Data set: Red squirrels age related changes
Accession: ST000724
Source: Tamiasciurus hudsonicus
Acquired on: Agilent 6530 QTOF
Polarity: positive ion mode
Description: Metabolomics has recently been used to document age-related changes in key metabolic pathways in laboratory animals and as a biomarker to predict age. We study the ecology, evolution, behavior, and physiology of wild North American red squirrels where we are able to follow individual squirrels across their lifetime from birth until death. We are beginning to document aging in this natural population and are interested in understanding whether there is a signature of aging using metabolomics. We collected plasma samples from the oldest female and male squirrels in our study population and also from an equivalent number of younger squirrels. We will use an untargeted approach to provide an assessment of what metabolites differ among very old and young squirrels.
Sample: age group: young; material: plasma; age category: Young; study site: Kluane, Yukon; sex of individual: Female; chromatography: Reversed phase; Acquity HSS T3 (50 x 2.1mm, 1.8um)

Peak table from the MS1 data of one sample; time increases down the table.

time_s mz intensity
186 196.095 5.2e3
188 354.081 3.3e3
188 182.985 4.5e3
188 142.086 4.3e3
189 382.180 9.2e3
191 127.075 1.4e4
191 171.063 6.8e3
192 178.091 6.7e3
193 200.072 1.5e4
194 129.055 6.3e3
198 145.102 3.8e3
198 385.194 6.2e3
198 126.090 4.5e3
199 309.178 4.1e3
200 384.116 7.3e3
201 172.977 6.7e3
203 435.176 4.3e3
203 129.537 4.3e3
203 126.975 3.1e3
204 150.055 3.6e3
204 216.067 1.5e4
204 194.088 6.8e3
206 158.004 3.8e3
207 308.197 4.1e3
210 169.047 1.5e4
210 196.062 5.7e3
210 261.103 5.5e3
210 218.043 3.4e3
211 111.044 5.0e3
211 110.009 3.1e3
212 59.050 5.4e3
213 146.117 1.6e4
213 100.112 4.8e3
215 199.060 3.6e3
215 217.105 1.7e4
215 485.091 1.2e4
216 255.134 1.6e4
217 237.123 1.7e4
217 277.117 6.1e3
219 196.097 8.5e3
220 399.212 1.2e4
220 118.075 5.6e3
220 133.082 4.3e3
220 195.122 4.1e3
220 132.084 1.6e4
220 399.214 1.1e4
220 144.081 1.0e4
220 413.180 9.8e3
220 130.065 9.0e3
220 243.053 7.1e3
220 170.060 3.9e3
220 651.223 3.7e3
221 197.128 8.3e3
221 431.169 6.9e3
221 147.061 6.3e3
221 143.072 5.5e3
221 298.165 3.3e3
222 402.140 1.9e4
222 226.107 6.9e3
223 528.112 6.4e3
225 312.131 1.2e4
225 384.116 5.6e3
225 334.113 4.2e3
227 199.059 1.0e4
229 367.151 4.5e3
230 304.174 3.9e3
231 215.096 1.6e4
231 89.531 4.4e3
231 346.003 4.1e3
232 144.081 6.6e3
232 161.107 5.2e3
233 324.021 1.0e4
233 197.127 8.4e3
233 59.050 9.0e3
233 129.055 6.4e3
234 117.091 3.6e3
234 432.151 5.7e3
234 454.133 3.7e3
235 339.130 8.0e3
235 135.101 4.2e3
236 558.241 4.9e3
239 146.117 7.0e3
239 115.075 3.9e3
239 229.092 3.4e3
240 251.053 7.3e3
241 318.029 3.7e3
242 83.050 1.6e4
242 159.081 4.6e3
242 180.063 1.6e4
242 132.102 7.2e3
242 238.072 4.8e3
242 255.133 3.6e3
243 163.016 2.0e4
243 118.086 6.5e3
243 339.996 3.7e3
243 371.030 3.7e3
244 340.997 5.9e3
245 224.101 3.2e3
246 627.065 1.4e4
246 449.085 1.3e4
